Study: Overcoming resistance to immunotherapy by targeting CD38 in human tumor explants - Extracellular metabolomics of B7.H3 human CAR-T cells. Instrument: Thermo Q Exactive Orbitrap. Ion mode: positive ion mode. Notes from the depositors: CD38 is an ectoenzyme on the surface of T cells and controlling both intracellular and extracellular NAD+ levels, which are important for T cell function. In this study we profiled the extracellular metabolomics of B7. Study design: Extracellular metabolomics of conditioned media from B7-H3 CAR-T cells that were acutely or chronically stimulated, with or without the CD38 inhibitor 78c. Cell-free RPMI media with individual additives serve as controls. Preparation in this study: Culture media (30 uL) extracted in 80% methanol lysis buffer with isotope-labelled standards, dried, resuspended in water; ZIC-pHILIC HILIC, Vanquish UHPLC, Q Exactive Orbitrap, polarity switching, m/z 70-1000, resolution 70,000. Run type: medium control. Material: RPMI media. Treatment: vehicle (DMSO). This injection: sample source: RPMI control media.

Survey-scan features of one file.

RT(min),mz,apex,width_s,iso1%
6.37,138.049,1.3e7,16,-
6.37,134.035,5.9e6,22,5
6.39,112.051,4.8e6,5,-
6.45,112.051,1.5e7,5,-
6.47,118.123,5.5e6,9,8
6.55,112.051,2.5e7,8,5
6.55,244.093,1.4e7,16,10
6.60,170.118,5.3e6,16,10
6.64,120.066,4.8e6,35,-
6.66,204.135,3.2e7,17,-
6.76,130.050,6.3e6,27,-
6.78,212.095,2.0e7,60,8
6.80,312.111,1.2e7,28,12
6.80,227.087,5.7e6,13,6
6.84,104.071,2.5e7,7,-
6.86,203.103,2.0e7,15,8
6.87,185.092,5.3e6,45,-
6.89,148.097,1.7e7,15,7
6.89,194.103,1.3e7,16,7
6.89,176.092,4.8e6,17,7
6.91,104.071,3.1e7,6,4
6.97,130.086,1.2e7,16,7
6.99,335.106,8.5e6,12,17
7.07,280.139,4.9e7,9,14
7.07,262.129,2.5e7,9,12
7.07,120.066,9.1e6,6,-
7.09,72.081,3.5e7,7,-
7.09,88.076,5.2e6,11,5
7.11,245.077,5.3e6,28,9
7.11,174.014,4.2e6,7,5
7.13,130.050,2.4e7,6,6
7.13,228.098,1.2e7,7,10
7.13,256.093,7.8e6,8,12
7.13,261.145,4.7e6,8,17
7.13,230.114,4.5e6,6,10
7.13,257.077,4.2e6,7,11
7.13,190.108,4.0e6,8,10
7.15,124.087,3.1e7,11,7
7.15,116.071,1.3e7,3,-
7.15,229.118,6.1e6,8,9
7.15,139.050,5.6e6,8,8
7.16,170.093,2.5e8,10,8
7.16,182.048,4.7e6,8,6
7.18,118.086,6.1e8,11,0
7.18,72.081,9.8e7,10,5
7.18,119.090,3.5e7,11,3
7.18,157.061,7.0e6,9,8
7.20,124.100,2.5e7,10,-
7.20,77.091,5.4e6,8,-
7.22,70.065,5.2e6,3,-
7.26,278.123,1.1e8,10,11
7.28,120.066,5.9e7,14,4
7.28,260.113,3.2e7,11,12
7.28,116.066,5.4e6,6,-
7.28,116.065,4.1e6,5,-
7.30,102.055,5.0e6,11,7
7.32,116.071,1.5e9,6,-
7.34,70.065,3.4e7,7,-
7.36,116.076,7.2e6,13,-
7.38,117.074,9.4e7,17,3
7.38,116.037,4.5e6,12,-
7.38,102.055,3.9e6,8,-
7.39,122.085,8.4e7,17,-
7.39,116.066,1.5e7,16,-
7.39,118.075,7.5e6,17,8
7.39,116.065,7.2e6,16,-
7.39,116.104,4.4e6,9,-
7.41,70.065,3.6e7,9,6
7.41,116.067,1.5e7,9,-
7.41,158.093,1.3e7,17,8
7.41,116.075,1.1e7,17,-
7.41,203.139,7.2e6,13,7
7.47,116.074,7.7e6,17,-
7.49,123.044,7.4e6,3,-
7.49,147.044,3.8e6,3,-
7.55,247.093,1.3e7,13,9
7.55,137.079,1.0e7,8,-
7.55,189.124,6.4e6,13,10
7.59,123.044,4.9e7,6,7
7.59,146.081,6.9e6,3,-
7.61,256.093,4.8e7,17,11
7.61,263.076,1.7e7,21,-
7.61,245.066,5.8e6,18,12
7.62,182.081,4.7e8,13,10
7.62,136.076,1.3e8,13,8
7.62,165.055,1.1e8,13,11
7.62,119.049,2.6e7,13,8
7.62,147.044,2.6e7,13,10
7.62,145.100,8.5e6,14,-
7.62,174.085,8.4e6,13,-
7.62,118.065,7.1e6,12,10
7.62,121.065,4.8e6,13,-
7.62,212.103,3.6e6,15,12
7.64,192.109,3.8e7,13,-
7.66,170.093,1.2e8,16,8
7.66,229.155,1.4e7,14,13
7.68,146.081,3.2e7,13,7
7.68,128.071,4.7e6,14,8
7.74,189.087,7.7e6,13,-
7.78,148.097,5.8e6,7,-
7.84,344.134,3.8e7,23,17
7.84,326.124,9.2e6,23,18
7.84,148.043,6.8e6,12,6
7.86,162.113,4.5e8,12,8
7.86,104.071,4.8e6,18,-
7.89,160.134,1.0e7,13,7
7.89,219.098,6.6e6,15,10
7.91,263.124,4.3e7,15,11
7.91,146.118,2.9e7,13,8
7.91,233.113,7.3e6,14,11
7.93,144.102,1.9e7,14,7
7.93,217.082,1.0e7,28,-
7.99,234.077,5.7e6,32,-
8.01,390.106,7.4e6,13,-
8.03,391.102,3.0e7,13,13
8.03,203.053,1.1e7,13,7
8.03,180.087,6.4e6,16,8
8.03,407.076,6.3e6,13,17
8.03,276.144,3.8e6,10,15
8.05,175.108,1.6e8,15,8
8.05,274.103,4.1e7,18,11
8.05,386.147,1.4e7,14,16
8.05,171.113,6.9e6,69,10
8.05,230.114,6.1e6,18,9
8.05,385.150,3.6e6,15,-
8.07,279.101,5.2e6,10,10
8.10,104.071,1.9e7,14,5
8.10,297.094,6.8e6,10,11
8.12,148.097,1.6e7,15,6
8.16,130.086,4.0e6,14,7
8.18,74.097,4.2e6,9,6
8.18,229.082,3.7e6,10,-
8.22,249.108,3.2e7,10,10
8.22,328.106,1.8e7,10,11
8.22,256.082,4.2e6,17,-
8.28,202.083,8.2e6,14,-
8.32,166.053,2.6e8,13,6
8.32,149.027,2.9e7,13,5
8.32,274.092,2.0e7,13,12
8.32,188.035,1.2e7,10,5
8.34,314.085,1.1e7,15,11
8.34,172.067,7.8e6,13,-
8.35,247.129,7.4e6,12,9
8.45,214.071,1.3e7,10,9
8.45,230.114,9.6e6,14,10
8.45,203.067,9.4e6,12,9
8.47,168.077,1.9e7,13,8
8.47,187.072,7.8e6,10,7
8.47,90.055,4.9e6,12,4
8.49,205.069,2.1e7,16,7
8.49,132.066,6.0e6,10,4
8.51,174.088,2.6e7,13,7
8.51,229.118,1.6e7,56,10
8.51,259.093,9.2e6,10,10
8.53,217.082,1.4e7,9,8
8.53,247.140,1.2e7,11,11
8.53,104.071,7.1e6,18,-
8.53,277.103,6.4e6,14,11
8.55,244.082,4.7e7,9,10
8.55,148.097,9.5e6,9,6
8.55,155.045,8.0e6,9,8
8.57,194.103,8.9e7,15,8
8.57,176.092,4.4e7,14,7
8.57,132.102,1.5e7,71,-
8.57,178.071,3.9e6,13,8
8.57,134.081,3.8e6,9,-
8.58,212.095,8.3e7,11,7
8.58,282.118,5.0e7,8,11
8.58,264.108,2.6e7,8,-
8.58,162.076,1.1e7,30,8
8.58,246.097,3.9e6,8,-
8.60,342.120,9.1e6,6,10
8.60,205.119,4.8e6,10,8
8.60,187.108,3.9e6,10,8
8.60,307.026,3.7e6,7,-
8.62,219.098,1.1e7,14,-
8.62,116.071,9.1e6,46,-
8.64,302.071,1.0e7,10,-
8.64,319.077,8.3e6,11,12
8.68,386.147,2.5e7,13,13
8.68,202.035,9.9e6,13,9
8.68,385.150,5.9e6,14,-
8.68,276.108,4.2e6,14,13
8.70,294.118,1.3e7,11,11
8.72,130.050,6.1e6,9,-
8.78,198.097,1.2e7,14,-
8.78,180.087,9.0e6,24,8
8.78,158.118,5.6e6,10,13
8.78,264.054,4.4e6,11,9
8.80,104.107,3.2e8,5,-
8.80,713.067,1.9e7,18,8
8.80,711.070,1.7e7,18,8
8.80,717.061,9.2e6,18,-
8.80,318.130,6.1e6,6,13
8.80,499.058,5.6e6,17,-
8.80,501.055,4.2e6,19,-
8.80,719.059,3.7e6,20,6
8.81,90.055,1.1e7,5,-
8.81,74.060,1.1e7,5,9
8.81,709.073,8.5e6,18,8
8.81,338.050,5.7e6,17,-
8.81,446.054,5.0e6,18,-
8.81,497.061,4.2e6,16,-
8.81,133.074,4.1e6,5,-
8.83,102.055,3.2e7,5,-
8.83,133.069,1.7e7,3,-
8.83,310.113,3.7e6,11,12
8.85,86.060,2.2e7,5,-
8.87,104.107,1.1e9,11,6
8.87,156.077,9.6e8,15,7
8.87,120.066,2.1e8,10,4
8.87,110.071,1.7e8,13,6
8.87,165.088,8.9e7,17,-
8.87,74.060,1.9e7,8,5
8.87,129.066,1.2e7,5,-
8.87,130.050,1.1e7,14,6
8.87,157.074,1.1e7,13,10
8.89,132.066,1.0e9,6,6
8.89,178.059,1.5e7,8,9
8.89,118.079,1.4e7,13,-
8.89,125.076,8.9e6,10,-
8.89,444.057,4.5e6,18,-
8.89,340.047,3.7e6,20,-
8.91,258.110,1.4e8,11,9
8.91,156.071,6.6e6,7,-
8.91,156.084,6.1e6,14,-
8.91,105.104,3.7e6,11,-
8.93,132.076,8.4e8,13,0
8.93,86.060,4.0e7,8,6
8.93,133.080,3.6e7,13,2
8.93,114.055,1.9e7,11,7
8.93,441.163,1.6e7,15,20
8.93,292.156,9.1e6,13,10
8.93,104.111,7.7e6,8,-
8.93,104.103,7.5e6,9,-
8.93,104.104,6.4e6,11,-
8.93,144.066,4.7e6,31,-
8.93,104.112,4.0e6,8,-
8.95,133.074,9.6e6,10,5
8.95,114.066,9.1e6,14,-
8.95,146.081,7.9e6,17,-
8.95,111.055,6.2e6,14,8
8.97,265.112,7.3e7,14,11
8.97,122.071,2.0e7,10,7
8.97,144.048,9.3e6,15,-
8.97,132.072,7.8e6,13,-
9.01,90.055,4.8e7,14,4
9.02,129.066,8.7e7,11,5
9.04,176.092,3.6e7,8,8
9.04,217.130,1.3e7,11,9
9.04,164.092,6.4e6,15,-
9.04,94.062,4.3e6,10,-
9.06,309.129,5.9e7,10,12
9.06,291.119,6.3e6,11,15
9.06,83.060,5.2e6,29,-
9.08,407.076,7.0e6,13,-
9.08,229.130,4.1e6,9,9
9.10,390.106,1.1e7,11,-
9.12,391.102,4.0e7,11,15
9.14,297.057,5.4e7,8,9
9.14,203.053,2.4e7,8,6
9.14,386.147,2.3e7,11,14
9.14,385.150,6.3e6,9,-
9.14,307.026,6.1e6,9,7
9.14,131.053,5.4e6,3,-
9.22,229.118,3.5e7,11,11
9.22,146.093,3.0e7,10,-
9.22,249.108,6.3e6,37,11
9.23,169.059,3.9e7,14,6
9.23,130.045,6.0e6,8,-
9.23,151.048,5.6e6,15,-
9.23,185.032,3.9e6,14,-
9.31,147.077,1.6e9,9,0
9.31,84.044,7.3e7,7,5
9.31,101.071,2.0e7,11,5
9.33,130.050,1.3e9,15,0
9.33,148.080,9.0e7,14,2
9.33,131.053,6.8e7,16,2
9.33,171.077,2.9e7,16,8
9.33,101.071,1.9e7,13,5
9.33,148.074,1.1e7,15,8
9.33,146.082,8.6e6,17,-
9.35,128.071,5.2e6,136,9
9.37,84.044,7.1e7,7,-
9.41,87.055,1.2e7,5,-
9.41,126.022,5.2e6,11,-
9.43,84.045,4.3e7,9,-
9.44,116.034,9.8e6,6,6
9.46,133.061,1.6e8,10,4
9.46,87.055,1.2e7,7,5
9.46,268.103,5.2e6,14,10
9.46,250.092,4.1e6,14,16
9.52,155.043,1.1e7,10,-
9.52,423.111,7.2e6,13,15
9.52,90.055,4.9e6,10,-
9.56,131.053,1.2e7,8,-
9.56,132.066,5.3e6,23,-
9.56,263.087,3.6e6,10,11
9.60,227.114,4.3e7,15,9
9.60,118.086,6.0e6,129,-
9.62,203.114,3.8e7,10,8
9.67,106.050,5.9e7,5,-
9.67,162.076,5.2e7,14,7
9.67,144.066,1.0e7,14,7
9.67,180.087,6.9e6,15,7
9.67,114.091,4.6e6,26,8
9.69,132.102,1.7e7,70,6
9.69,165.088,7.5e6,23,-
9.73,76.039,8.2e6,12,4
9.75,106.050,1.0e8,8,3
9.75,118.061,1.3e7,10,3
9.75,175.072,7.7e6,10,6
9.75,88.039,6.4e6,12,4
9.77,212.095,5.6e7,32,7
9.77,247.140,1.2e7,12,10
9.79,102.055,7.1e6,5,-
9.81,242.077,7.1e7,9,10
9.81,291.119,5.7e6,13,12
9.85,102.055,1.5e7,5,6
9.85,164.074,5.2e6,10,8
9.87,148.061,3.7e8,12,6
9.87,154.074,1.7e7,12,-
9.89,84.045,1.7e7,13,4
9.89,184.074,8.0e6,12,7
9.89,309.129,6.7e6,5,-
9.89,364.122,5.3e6,6,-
9.91,198.085,1.1e7,10,6
9.91,113.071,6.2e6,13,5
9.92,176.103,1.1e8,9,7
9.92,159.077,8.6e7,13,7
9.92,116.071,4.2e6,24,6
10.02,220.082,9.0e6,13,-
10.04,134.045,5.5e7,9,5
10.04,88.039,8.5e6,9,3
10.06,199.044,8.3e6,9,5
10.08,116.034,4.0e6,9,6
10.10,166.071,1.2e8,5,-
10.14,120.066,6.1e6,7,-
10.16,156.077,3.7e7,27,-
10.16,277.151,2.6e7,12,11
10.16,114.091,3.8e6,45,-
10.21,310.113,8.5e6,14,11
10.23,166.071,2.2e8,8,-
10.27,120.066,7.8e6,18,-
10.29,276.119,2.7e7,12,11
10.29,167.074,1.4e7,20,18
10.33,147.077,4.5e7,13,-
10.33,309.129,5.0e6,5,13
10.37,205.082,3.9e6,12,7
10.39,176.067,4.4e6,9,7
10.44,130.050,2.4e7,14,-
10.44,309.129,4.2e6,15,-
10.44,171.113,3.9e6,151,-
10.46,230.066,1.0e7,10,9
10.56,263.013,2.0e7,9,7
10.60,241.031,3.5e8,9,6
10.60,337.172,1.0e7,8,13
10.60,249.045,7.1e6,9,-
10.64,260.077,4.2e6,8,13
10.73,314.108,4.1e6,13,12
10.75,416.861,7.3e6,10,5
10.79,128.034,1.5e7,9,5
10.79,218.125,3.7e6,14,7
10.81,172.024,4.1e6,12,6
10.93,212.095,3.1e7,28,7
10.93,166.071,8.5e6,9,-
10.93,247.140,3.8e6,13,10
11.06,441.146,9.5e6,13,18
11.08,337.172,6.8e8,14,13
11.08,319.161,1.1e7,14,13
11.08,335.156,4.9e6,16,15
11.12,337.193,4.3e6,15,13
11.12,337.188,3.8e6,12,12
11.20,146.081,4.1e6,54,8
11.21,175.144,2.4e7,13,9
11.23,132.102,8.3e6,56,6
11.23,130.050,6.1e6,27,-
11.23,112.087,4.2e6,24,7
11.31,203.150,6.4e7,17,9
11.33,233.125,2.3e7,12,9
11.48,430.099,6.2e6,10,13
11.48,156.077,6.0e6,56,7
11.54,277.103,6.0e6,11,11
11.56,177.087,6.8e6,19,7
11.56,370.074,4.9e6,11,12
11.58,442.148,6.1e6,12,19
11.64,304.162,5.0e6,11,10
11.72,205.155,6.1e6,14,9
11.80,309.166,2.1e7,26,13
12.15,189.160,1.1e7,15,10
12.47,117.074,3.7e6,7,-
12.51,116.071,6.7e7,16,0
12.51,133.097,6.4e7,16,0
12.51,115.087,2.1e7,15,5
12.82,161.129,2.3e7,14,8
12.82,101.071,5.7e6,9,-
12.98,101.071,7.8e6,11,4
13.12,132.102,6.0e6,53,-
13.24,156.077,4.4e6,52,-
13.26,177.087,1.5e7,21,-
